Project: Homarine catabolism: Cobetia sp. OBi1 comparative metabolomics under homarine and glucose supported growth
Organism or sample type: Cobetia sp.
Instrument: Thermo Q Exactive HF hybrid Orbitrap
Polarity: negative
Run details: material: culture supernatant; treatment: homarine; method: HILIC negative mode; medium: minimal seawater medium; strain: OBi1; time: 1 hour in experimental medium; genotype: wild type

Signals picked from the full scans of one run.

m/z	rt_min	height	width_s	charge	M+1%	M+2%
172.991	6.02	3.8e5	18	-	-	-
61.942	6.02	3.3e5	9	-	-	-
62.032	6.02	2.9e5	11	-	-	-
202.991	6.02	2.3e5	9	-	-	-
78.034	6.05	2.9e5	15	-	-	-
258.045	6.05	2.0e5	7	-	-	-
101.060	6.08	1.9e5	43	-	-	-
129.091	6.08	1.1e5	32	-	-	-
336.328	6.10	2.8e5	42	-	-	-
191.009	6.11	3.0e5	17	-	-	-
141.001	6.11	2.1e5	48	-	-	-
293.177	6.11	2.0e5	11	-	-	-
183.004	6.11	1.3e5	7	-	-	-
239.945	6.11	9.3e4	9	-	-	-
115.076	6.13	2.5e5	75	-	-	-
188.035	6.14	7.9e4	14	-	-	-
139.937	6.14	6.9e4	35	-	-	-
473.284	6.15	1.6e5	17	-	-	-
61.001	6.17	2.8e5	20	-	-	-
337.907	6.17	9.2e4	43	-	-	-
214.080	6.19	3.1e5	13	-	-	-
87.008	6.19	9.0e4	31	-	-	-
96.959	6.19	7.8e4	11	-	-	-
239.095	6.19	7.5e4	32	-	-	-
339.201	6.20	2.3e5	33	-	-	-
227.202	6.20	1.9e5	40	-	-	-
235.122	6.22	2.2e5	40	-	-	-
143.107	6.22	1.9e5	62	-	-	-
205.025	6.22	7.6e4	17	-	-	-
115.003	6.22	6.3e4	7	-	-	-
188.004	6.23	1.2e5	21	-	-	-
93.017	6.23	6.5e4	22	-	-	-
337.332	6.25	7.8e4	21	-	-	-
225.114	6.25	5.9e4	10	-	-	-
213.074	6.26	3.4e5	5	-	-	-
172.007	6.26	8.3e4	32	-	-	-
120.056	6.27	3.8e5	4	-	-	-
145.051	6.27	3.4e5	5	-	-	-
91.029	6.27	3.2e5	4	-	-	-
105.045	6.27	2.7e5	5	-	-	-
